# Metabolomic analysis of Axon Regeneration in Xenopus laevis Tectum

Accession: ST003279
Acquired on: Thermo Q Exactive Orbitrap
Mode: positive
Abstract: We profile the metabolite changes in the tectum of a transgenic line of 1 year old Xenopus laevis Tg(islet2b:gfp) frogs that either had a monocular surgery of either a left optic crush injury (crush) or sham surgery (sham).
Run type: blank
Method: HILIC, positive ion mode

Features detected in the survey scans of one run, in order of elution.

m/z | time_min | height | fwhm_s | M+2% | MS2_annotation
100.1121 | 2.36 | 5.8e5 | 6 | - |
300.3246 | 2.36 | 5.1e5 | 7 | - |
360.3606 | 2.36 | 4.8e5 | 17 | 3 | C25H46N+
263.0876 | 2.36 | 4.1e5 | 7 | - |
352.1807 | 2.39 | 7.5e5 | 7 | 3 |
344.2262 | 2.39 | 4.0e5 | 11 | - | C14H30O8 [M+NH4]+
74.0968 | 2.41 | 5.6e6 | 5 | - |
104.1069 | 2.41 | 5.4e6 | 3 | - |
74.0968 | 2.45 | 1.8e6 | 5 | - |
105.0422 | 2.53 | 2.3e6 | 4 | - |
83.0606 | 2.53 | 1.5e6 | 4 | - |
105.1102 | 2.53 | 1.0e6 | 4 | - |
113.1071 | 2.53 | 1.0e6 | 4 | - |
100.1121 | 2.53 | 8.5e5 | 5 | - |
146.1168 | 2.53 | 8.4e5 | 4 | - |
79.9900 | 2.53 | 6.1e5 | 4 | - |
282.3142 | 2.53 | 4.8e5 | 6 | 12 |
285.3330 | 2.57 | 4.4e6 | 10 | - |
104.1069 | 2.57 | 2.9e6 | 5 | - |
279.0920 | 2.57 | 2.0e6 | 6 | - |
256.2986 | 2.57 | 2.0e6 | 6 | - |
167.1535 | 2.57 | 8.2e5 | 6 | - |
125.1069 | 2.57 | 7.1e5 | 6 | - |
217.1037 | 2.57 | 4.0e5 | 6 | - |
284.3295 | 2.63 | 4.4e7 | 5 | 2 |
104.1069 | 2.63 | 6.0e6 | 5 | - |
304.2982 | 2.63 | 4.7e6 | 5 | 2 | C21H38N [M]+
332.3293 | 2.63 | 4.5e6 | 5 | 3 |
256.2985 | 2.63 | 4.4e6 | 5 | 1 |
298.3088 | 2.63 | 2.9e6 | 4 | 2 |
74.0967 | 2.63 | 2.2e6 | 3 | - |
300.3244 | 2.63 | 1.3e6 | 4 | 2 |
282.3141 | 2.63 | 1.2e6 | 3 | 23 |
125.1069 | 2.63 | 1.2e6 | 4 | - |
86.0966 | 2.63 | 1.1e6 | 4 | - |
263.0875 | 2.63 | 8.9e5 | 4 | 4 |
360.3604 | 2.63 | 8.4e5 | 6 | - | C25H46N+
233.2001 | 2.63 | 8.3e5 | 5 | - |
139.1223 | 2.63 | 7.8e5 | 5 | - |
141.1379 | 2.63 | 6.8e5 | 4 | - |
280.0953 | 2.63 | 6.8e5 | 3 | - |
261.1295 | 2.63 | 5.9e5 | 3 | - |
118.0860 | 2.63 | 5.7e5 | 3 | 10 |
273.1658 | 2.63 | 5.5e5 | 4 | - |
118.1223 | 2.63 | 5.0e5 | 4 | - |
305.1554 | 2.63 | 4.9e5 | 4 | - |
228.2674 | 2.63 | 4.9e5 | 4 | - |
132.1013 | 2.63 | 4.6e5 | 3 | - |
353.1434 | 2.63 | 4.6e5 | 5 | - |
130.1585 | 2.63 | 4.3e5 | 5 | - |
111.0915 | 2.63 | 4.2e5 | 4 | - |
74.0968 | 2.65 | 7.7e5 | 9 | - |
74.0968 | 2.67 | 4.1e6 | 3 | - |
104.1070 | 2.70 | 7.8e5 | 9 | - |
74.0968 | 2.76 | 6.8e6 | 5 | - |
104.1069 | 2.76 | 5.6e6 | 4 | - |
83.0606 | 2.76 | 1.1e6 | 4 | - |
88.1123 | 2.76 | 5.3e5 | 4 | - |
279.0919 | 2.77 | 9.1e5 | 4 | - |
146.1169 | 2.77 | 5.9e5 | 4 | - |
125.1069 | 2.77 | 5.0e5 | 4 | - |
352.1805 | 2.77 | 4.7e5 | 4 | 3 |
167.1535 | 2.77 | 4.0e5 | 4 | - | C10H19N2+
285.3329 | 2.84 | 5.1e6 | 3 | - |
304.2983 | 2.84 | 2.5e6 | 9 | - | C21H38N [M]+
256.2985 | 2.84 | 2.4e6 | 4 | - |
74.0968 | 2.84 | 2.4e6 | 3 | - |
104.1069 | 2.84 | 1.9e6 | 3 | - |
298.3088 | 2.84 | 1.3e6 | 3 | - |
279.0919 | 2.84 | 1.2e6 | 3 | - |
113.1071 | 2.84 | 1.1e6 | 3 | - |
146.1168 | 2.84 | 1.0e6 | 2 | - |
125.1069 | 2.84 | 6.6e5 | 3 | - |
333.3327 | 2.84 | 6.3e5 | 9 | - |
139.1223 | 2.84 | 4.4e5 | 3 | - |
282.3141 | 2.84 | 4.2e5 | 3 | - |
74.0967 | 2.90 | 4.7e6 | 3 | - |
74.0968 | 2.92 | 8.7e6 | 5 | - |
100.1121 | 2.92 | 1.7e6 | 3 | - |
83.0606 | 2.92 | 9.6e5 | 4 | - |
88.1123 | 2.92 | 7.1e5 | 4 | - |
105.0422 | 2.92 | 4.4e5 | 4 | - |
105.1103 | 2.92 | 4.0e5 | 4 | - |
113.1071 | 2.93 | 8.9e5 | 5 | - |
125.1069 | 2.93 | 6.7e5 | 5 | - |
352.1806 | 2.93 | 5.2e5 | 5 | - |
279.0920 | 2.95 | 9.8e5 | 5 | - |
146.1169 | 2.95 | 6.4e5 | 5 | - | C7H16NO2+
167.1535 | 2.95 | 4.9e5 | 5 | - |
233.2001 | 2.95 | 4.8e5 | 5 | - |
74.0968 | 2.99 | 4.5e6 | 2 | - |
104.1069 | 2.99 | 3.8e6 | 3 | - |
74.0968 | 3.05 | 2.7e6 | 9 | - |
88.1123 | 3.10 | 8.1e5 | 3 | - |
284.3297 | 3.12 | 2.8e7 | 5 | 2 | C19H42N+
74.0968 | 3.12 | 5.7e6 | 5 | - |
104.1069 | 3.12 | 5.1e6 | 4 | - |
256.2986 | 3.12 | 2.7e6 | 5 | 1 |
304.2983 | 3.12 | 2.6e6 | 5 | 2 | C21H38N [M]+
332.3295 | 3.12 | 2.5e6 | 5 | - |
298.3090 | 3.12 | 1.7e6 | 5 | 2 |
279.0920 | 3.12 | 1.2e6 | 4 | 2 |
113.1072 | 3.12 | 9.0e5 | 3 | - |
125.1070 | 3.12 | 7.8e5 | 5 | - |
352.1806 | 3.12 | 7.1e5 | 5 | - |
146.1169 | 3.12 | 7.0e5 | 4 | - |
300.3246 | 3.12 | 6.8e5 | 5 | - |
233.2002 | 3.12 | 6.7e5 | 5 | - |
167.1536 | 3.12 | 5.7e5 | 3 | - |
318.2906 | 3.12 | 5.5e5 | 5 | 29 |
139.1224 | 3.12 | 5.2e5 | 4 | - |
141.1380 | 3.12 | 4.8e5 | 3 | - |
105.0423 | 3.12 | 4.6e5 | 5 | - |
282.3143 | 3.12 | 4.0e5 | 4 | 18 |
105.1102 | 3.20 | 8.5e5 | 3 | - |
284.3296 | 3.21 | 3.0e7 | 4 | 2 | C19H42N+
74.0968 | 3.21 | 9.0e6 | 3 | - |
104.1069 | 3.21 | 8.2e6 | 3 | - |
256.2985 | 3.21 | 2.8e6 | 4 | 1 |
100.1121 | 3.21 | 2.8e6 | 5 | - |
332.3294 | 3.21 | 2.7e6 | 4 | - |
304.2982 | 3.21 | 2.6e6 | 4 | - |
83.0606 | 3.21 | 1.4e6 | 4 | - |
279.0919 | 3.21 | 1.0e6 | 4 | - |
105.0422 | 3.21 | 8.9e5 | 4 | - |
300.3245 | 3.21 | 8.5e5 | 4 | 2 |
113.1071 | 3.21 | 8.3e5 | 3 | - |
352.1806 | 3.21 | 8.1e5 | 4 | 2 |
125.1069 | 3.21 | 7.7e5 | 4 | - |
146.1168 | 3.21 | 7.4e5 | 3 | - |
318.2905 | 3.21 | 5.9e5 | 4 | - |
167.1535 | 3.21 | 5.3e5 | 3 | - |
282.3141 | 3.21 | 4.3e5 | 3 | 28 |
74.0968 | 3.26 | 3.3e6 | 5 | - |
86.0967 | 3.27 | 7.2e5 | 2 | - |
105.0423 | 3.27 | 4.0e5 | 5 | - |
74.0967 | 3.28 | 3.7e6 | 3 | - |
74.0968 | 3.30 | 5.3e6 | 3 | - |
104.1070 | 3.30 | 3.4e6 | 4 | - |
74.0968 | 3.31 | 6.2e6 | 4 | - |
100.1121 | 3.31 | 2.2e6 | 6 | - |
102.0913 | 3.31 | 9.1e5 | 4 | - |
279.0920 | 3.36 | 7.3e5 | 9 | - |
167.1535 | 3.36 | 4.1e5 | 5 | - |
284.3297 | 3.37 | 1.5e7 | 6 | - |
74.0968 | 3.37 | 8.2e6 | 6 | - |
332.3295 | 3.37 | 1.3e6 | 6 | - |
83.0606 | 3.37 | 1.1e6 | 3 | - |
298.3090 | 3.37 | 1.1e6 | 9 | 2 |
113.1071 | 3.37 | 6.4e5 | 5 | - |
300.3246 | 3.37 | 5.3e5 | 9 | - |
105.0422 | 3.37 | 4.9e5 | 3 | - |
74.0968 | 3.38 | 5.6e6 | 3 | - |
100.1121 | 3.38 | 2.8e6 | 3 | - |
105.1102 | 3.38 | 4.2e5 | 2 | - |
74.0968 | 3.47 | 3.0e6 | 4 | - |
74.0968 | 3.49 | 2.8e6 | 4 | - |
102.0913 | 3.51 | 9.6e5 | 3 | - |
74.0967 | 3.52 | 1.2e7 | 2 | - |
104.1069 | 3.52 | 1.0e7 | 2 | - |
100.1121 | 3.52 | 5.5e6 | 4 | - |
86.0966 | 3.52 | 3.9e6 | 3 | - |
256.2985 | 3.52 | 1.2e6 | 4 | - |
304.2982 | 3.52 | 1.2e6 | 4 | - |
83.0606 | 3.52 | 1.2e6 | 5 | - |
88.1122 | 3.52 | 9.6e5 | 2 | - |
298.3089 | 3.52 | 9.4e5 | 4 | - |
125.1069 | 3.52 | 7.2e5 | 4 | - |
111.0915 | 3.52 | 6.9e5 | 4 | - |
279.0919 | 3.52 | 6.8e5 | 4 | 2 |
113.1071 | 3.52 | 6.7e5 | 4 | - |
139.1223 | 3.52 | 6.5e5 | 4 | - |
97.0761 | 3.52 | 5.8e5 | 2 | - |
352.1806 | 3.52 | 5.7e5 | 4 | 2 |
75.1001 | 3.52 | 5.5e5 | 4 | - |
87.0919 | 3.52 | 5.2e5 | 2 | - |
146.1169 | 3.52 | 5.1e5 | 4 | - |
141.1379 | 3.52 | 4.9e5 | 4 | - |
102.1277 | 3.52 | 4.8e5 | 4 | - |
300.3245 | 3.52 | 4.3e5 | 4 | - |
86.0966 | 3.60 | 6.9e5 | 4 | - |
102.0913 | 3.60 | 4.5e5 | 4 | - |
74.0968 | 3.63 | 5.5e6 | 3 | - |
104.1069 | 3.64 | 2.6e6 | 4 | - |
100.1121 | 3.64 | 2.2e6 | 6 | - |
125.1069 | 3.64 | 7.2e5 | 5 | - |
118.1224 | 3.64 | 4.8e5 | 3 | - |
352.1806 | 3.64 | 4.0e5 | 5 | - |
279.0920 | 3.66 | 5.3e5 | 5 | - |
284.3297 | 3.67 | 1.0e7 | 6 | 2 |
301.2834 | 3.67 | 2.9e6 | 6 | - |
329.3145 | 3.67 | 1.2e6 | 6 | 1 |
256.2985 | 3.67 | 9.8e5 | 5 | 2 |
332.3294 | 3.67 | 9.7e5 | 6 | 3 |
304.2983 | 3.67 | 9.2e5 | 6 | 2 |
298.3089 | 3.67 | 7.2e5 | 5 | - |
125.1069 | 3.67 | 6.9e5 | 5 | - |
113.1071 | 3.67 | 4.8e5 | 6 | - |
141.1380 | 3.67 | 4.7e5 | 6 | - |
118.1224 | 3.68 | 5.8e5 | 3 | - |
104.1069 | 3.74 | 9.6e5 | 3 | - |
284.3297 | 3.75 | 7.2e6 | 3 | - | C19H42N+
298.3089 | 3.75 | 4.7e5 | 9 | - |
74.0968 | 3.76 | 5.4e6 | 11 | - |
118.1224 | 3.76 | 9.9e5 | 3 | - |
88.1122 | 3.76 | 4.5e5 | 3 | - |
111.0915 | 3.79 | 8.9e5 | 3 | - |
284.3297 | 3.80 | 7.2e6 | 6 | - | C19H42N+
301.2833 | 3.80 | 2.7e6 | 8 | - |
118.1223 | 3.80 | 2.0e6 | 4 | - |
113.1071 | 3.80 | 7.0e5 | 6 | - |
125.1069 | 3.80 | 6.8e5 | 12 | - |
104.1069 | 3.80 | 4.9e5 | 3 | - |
141.1380 | 3.80 | 4.1e5 | 7 | - |
279.0919 | 3.80 | 4.1e5 | 7 | - |
74.0967 | 3.84 | 7.8e6 | 3 | - |
100.1120 | 3.84 | 2.5e6 | 5 | - |
102.0913 | 3.84 | 1.9e6 | 2 | - |
86.0966 | 3.84 | 1.9e6 | 2 | 1 |
111.0915 | 3.84 | 1.3e6 | 6 | - |
97.0760 | 3.84 | 7.8e5 | 4 | - |
105.0422 | 3.84 | 6.4e5 | 3 | - |
88.1122 | 3.84 | 5.6e5 | 3 | - |
74.0968 | 3.86 | 6.7e6 | 2 | - |
100.1121 | 3.86 | 2.7e6 | 8 | - |
118.1223 | 3.86 | 2.5e6 | 5 | - |
74.0968 | 3.90 | 5.7e6 | 6 | - |
74.0968 | 3.96 | 5.0e6 | 3 | - |
118.1223 | 3.96 | 2.9e6 | 7 | - |
113.1071 | 3.96 | 1.8e6 | 3 | - |
153.0894 | 3.96 | 6.3e5 | 3 | - |
97.0760 | 3.96 | 4.4e5 | 3 | - |
210.1326 | 3.97 | 6.2e5 | 5 | - |
113.1071 | 4.00 | 1.5e6 | 5 | - |
111.0915 | 4.00 | 6.3e5 | 4 | - |
118.1224 | 4.07 | 7.9e5 | 3 | - |
111.0915 | 4.08 | 6.0e5 | 11 | - |
155.0865 | 4.08 | 5.3e5 | 5 | - |
74.0968 | 4.11 | 1.9e6 | 4 | - |
153.0895 | 4.14 | 8.4e5 | 3 | 90 |
74.0967 | 4.15 | 4.1e6 | 4 | - |
153.0894 | 4.15 | 2.3e6 | 4 | 33 |
118.1223 | 4.15 | 2.0e6 | 3 | - |
113.1071 | 4.15 | 2.0e6 | 4 | - |
210.1326 | 4.15 | 1.9e6 | 6 | - |
104.1069 | 4.15 | 1.9e6 | 3 | - |
111.0915 | 4.15 | 7.7e5 | 6 | - |
86.0966 | 4.15 | 7.1e5 | 4 | - |
102.0913 | 4.15 | 5.7e5 | 4 | - |
74.0968 | 4.16 | 3.6e6 | 4 | - |
113.1073 | 4.23 | 4.3e5 | 4 | - |
118.1225 | 4.23 | 4.1e5 | 4 | - |
74.0967 | 4.24 | 5.5e6 | 5 | - |
74.0967 | 4.27 | 5.4e6 | 3 | - |
153.0894 | 4.27 | 1.9e6 | 5 | - |
168.1254 | 4.27 | 4.0e5 | 5 | - |
74.0969 | 4.28 | 8.2e5 | 5 | - |
74.0968 | 4.31 | 5.2e6 | 4 | - |
118.1223 | 4.33 | 1.9e6 | 6 | - |
113.1071 | 4.33 | 1.5e6 | 3 | - |
337.1446 | 4.33 | 4.5e5 | 8 | 2 |
284.3297 | 4.34 | 3.1e6 | 8 | 2 | C19H42N+
111.0915 | 4.34 | 5.9e5 | 8 | - |
168.1254 | 4.34 | 4.7e5 | 7 | - |
155.0865 | 4.34 | 4.5e5 | 6 | - |
74.0968 | 4.37 | 3.0e6 | 3 | - |
74.0967 | 4.38 | 4.2e6 | 3 | - |
74.0968 | 4.41 | 5.1e6 | 4 | - |
74.0968 | 4.47 | 5.2e6 | 4 | - |
113.1071 | 4.47 | 9.3e5 | 5 | - |
74.0967 | 4.50 | 7.9e6 | 4 | - |
113.1071 | 4.50 | 1.4e6 | 4 | - |
104.1069 | 4.50 | 1.3e6 | 4 | - |
74.0968 | 4.52 | 3.3e6 | 4 | - |
153.0894 | 4.52 | 9.9e5 | 5 | - |
111.0915 | 4.52 | 6.6e5 | 5 | - |
168.1254 | 4.52 | 4.3e5 | 3 | 31 |
74.0968 | 4.57 | 6.3e6 | 3 | - |
113.1071 | 4.57 | 1.6e6 | 6 | - |
104.1069 | 4.57 | 8.1e5 | 4 | - |
74.0969 | 4.60 | 2.3e6 | 3 | - |
74.0968 | 4.62 | 3.3e6 | 3 | - |
111.0915 | 4.62 | 4.4e5 | 10 | - |
74.0968 | 4.67 | 1.3e6 | 4 | - |
74.0967 | 4.72 | 6.2e6 | 2 | - |
74.0968 | 4.74 | 2.4e6 | 5 | - |
74.0968 | 4.75 | 3.7e6 | 4 | - |
74.0968 | 4.78 | 5.6e6 | 3 | - |
113.1071 | 4.78 | 8.9e5 | 6 | - |
74.0968 | 4.82 | 5.7e6 | 3 | - |
104.1069 | 4.82 | 8.4e5 | 3 | - |
105.0423 | 4.82 | 6.8e5 | 3 | - |
284.3298 | 4.83 | 1.7e6 | 9 | - |
210.1327 | 4.83 | 6.4e5 | 5 | 1 |
74.0968 | 4.91 | 3.4e6 | 5 | - |
105.0422 | 4.91 | 1.1e6 | 5 | - |
74.0968 | 4.92 | 2.9e6 | 3 | - |
113.1071 | 4.92 | 6.1e5 | 6 | - |
284.3298 | 4.94 | 2.1e6 | 6 | 2 |
113.1071 | 4.94 | 6.7e5 | 3 | - |
232.1145 | 4.94 | 6.5e5 | 5 | 1 |
74.0968 | 4.97 | 2.3e6 | 6 | - |
105.0422 | 4.97 | 1.8e6 | 4 | - |
203.2222 | 4.97 | 4.4e5 | 4 | - |
105.0423 | 4.98 | 5.0e5 | 5 | - |
105.0423 | 5.00 | 1.4e6 | 3 | - |
105.0423 | 5.04 | 1.4e6 | 3 | - |
232.1146 | 5.07 | 4.2e5 | 3 | 1 |
105.0423 | 5.08 | 1.1e6 | 4 | - |
105.0423 | 5.17 | 1.1e6 | 5 | - |
284.3301 | 5.95 | 5.2e5 | 3 | 2 |
105.0424 | 6.07 | 7.2e5 | 6 | - |
105.0424 | 6.16 | 5.3e5 | 5 | - |
105.0424 | 6.22 | 1.1e6 | 3 | - |
284.3301 | 6.22 | 4.6e5 | 8 | 2 |
105.0423 | 6.39 | 5.6e5 | 4 | - |
284.3300 | 6.45 | 7.1e5 | 5 | 2 |
105.0423 | 6.73 | 1.9e6 | 7 | - |
104.1070 | 6.73 | 6.7e5 | 3 | - |
284.3301 | 6.81 | 6.0e5 | 10 | 2 |
284.3301 | 7.08 | 6.3e5 | 4 | 2 |
284.3300 | 7.15 | 6.6e5 | 3 | 2 |
105.0423 | 7.24 | 9.9e5 | 5 | - |
284.3300 | 7.25 | 5.3e5 | 4 | 2 |
105.0423 | 7.26 | 6.6e5 | 2 | - |
74.0969 | 7.27 | 4.4e5 | 2 | - |
284.3301 | 7.67 | 4.3e5 | 7 | 2 |
284.3300 | 7.97 | 6.2e5 | 3 | 2 |
284.3301 | 8.03 | 4.7e5 | 2 | 2 |
105.0423 | 8.53 | 7.3e5 | 3 | - |
104.1070 | 11.12 | 9.7e5 | 3 | - |
74.0968 | 11.12 | 8.8e5 | 3 | - |
284.3300 | 11.63 | 4.5e5 | 3 | - |
284.3299 | 11.69 | 4.8e5 | 3 | - |
74.0969 | 11.73 | 8.7e5 | 3 | - |
105.0423 | 11.73 | 6.5e5 | 3 | - |
284.3300 | 11.84 | 5.2e5 | 3 | 2 | C19H42N+
74.0969 | 11.85 | 5.0e5 | 2 | - |
74.0969 | 11.94 | 5.2e5 | 2 | - |
74.0968 | 11.97 | 1.3e6 | 3 | - |
104.1070 | 11.97 | 8.3e5 | 3 | - |
284.3300 | 11.99 | 7.1e5 | 5 | - |
104.1070 | 12.04 | 6.6e5 | 4 | - |
105.0423 | 12.08 | 1.5e6 | 5 | - |
284.3300 | 12.08 | 8.3e5 | 3 | 2 |
74.0969 | 12.13 | 4.9e5 | 3 | - |
284.3300 | 12.18 | 9.3e5 | 4 | 2 |
113.1072 | 12.18 | 4.5e5 | 3 | - |
104.1069 | 12.27 | 4.1e5 | 3 | - |
284.3299 | 12.28 | 1.5e6 | 3 | 2 | C19H42N+
74.0968 | 12.28 | 1.1e6 | 3 | - |
104.1070 | 12.28 | 1.1e6 | 3 | - |
104.1070 | 12.34 | 2.5e6 | 6 | - |
74.0968 | 12.35 | 1.7e6 | 2 | - |
105.0423 | 12.35 | 1.1e6 | 3 | - |
102.0914 | 12.35 | 7.0e5 | 3 | - |
74.0969 | 12.47 | 1.7e6 | 3 | - |
284.3300 | 12.47 | 1.6e6 | 3 | 2 |
284.3299 | 12.58 | 1.7e6 | 6 | 2 |
104.1070 | 12.58 | 5.0e5 | 3 | - |
102.0913 | 12.63 | 1.2e6 | 3 | - |
113.1072 | 12.63 | 5.1e5 | 6 | - |
284.3300 | 12.68 | 2.7e6 | 3 | 2 |
104.1070 | 12.68 | 4.7e5 | 2 | - |
113.1072 | 12.68 | 4.1e5 | 3 | - |
104.1070 | 12.87 | 6.5e5 | 5 | - |
74.0968 | 12.87 | 5.1e5 | 3 | - |
104.1070 | 12.88 | 9.1e5 | 7 | - |
74.0968 | 12.88 | 6.8e5 | 5 | - |
104.1070 | 12.90 | 4.6e6 | 4 | - |
74.0968 | 12.90 | 2.9e6 | 4 | - |
284.3299 | 12.90 | 1.7e6 | 5 | 2 | C19H42N+
102.0914 | 12.90 | 9.2e5 | 3 | - |
74.0969 | 12.91 | 4.0e5 | 10 | - |
284.3299 | 13.01 | 2.6e6 | 3 | 2 | C19H42N+
104.1070 | 13.01 | 7.1e5 | 7 | - |
279.0921 | 13.01 | 4.2e5 | 3 | 2 |
104.1071 | 13.03 | 4.0e5 | 4 | - |
284.3298 | 13.11 | 3.1e6 | 3 | 2 |
74.0968 | 13.11 | 1.4e6 | 2 | - |
298.3090 | 13.11 | 4.5e5 | 3 | 2 |
86.0967 | 13.18 | 4.0e5 | 2 | - |
104.1069 | 13.20 | 8.6e6 | 3 | - |
74.0968 | 13.20 | 4.3e6 | 3 | - |
284.3298 | 13.20 | 3.2e6 | 5 | 2 |
298.3091 | 13.20 | 5.1e5 | 4 | 2 |
113.1072 | 13.20 | 4.3e5 | 4 | - |
74.0968 | 13.29 | 8.9e5 | 3 | - |
104.1069 | 13.30 | 4.3e6 | 2 | - |
74.0968 | 13.30 | 2.6e6 | 3 | - |
104.1069 | 13.31 | 3.8e6 | 3 | - |
284.3298 | 13.34 | 3.7e6 | 6 | 2 | C19H42N+
74.0968 | 13.34 | 9.0e5 | 4 | - |
298.3090 | 13.34 | 5.4e5 | 6 | 2 | C19H40NO+
332.3295 | 13.34 | 4.2e5 | 6 | - |
282.3142 | 13.34 | 4.0e5 | 6 | 8 |
104.1071 | 13.35 | 1.5e6 | 4 | - |
74.0969 | 13.35 | 8.1e5 | 7 | - |
284.3300 | 13.40 | 2.9e6 | 4 | 2 | C19H42N+
104.1070 | 13.40 | 8.3e5 | 4 | - |
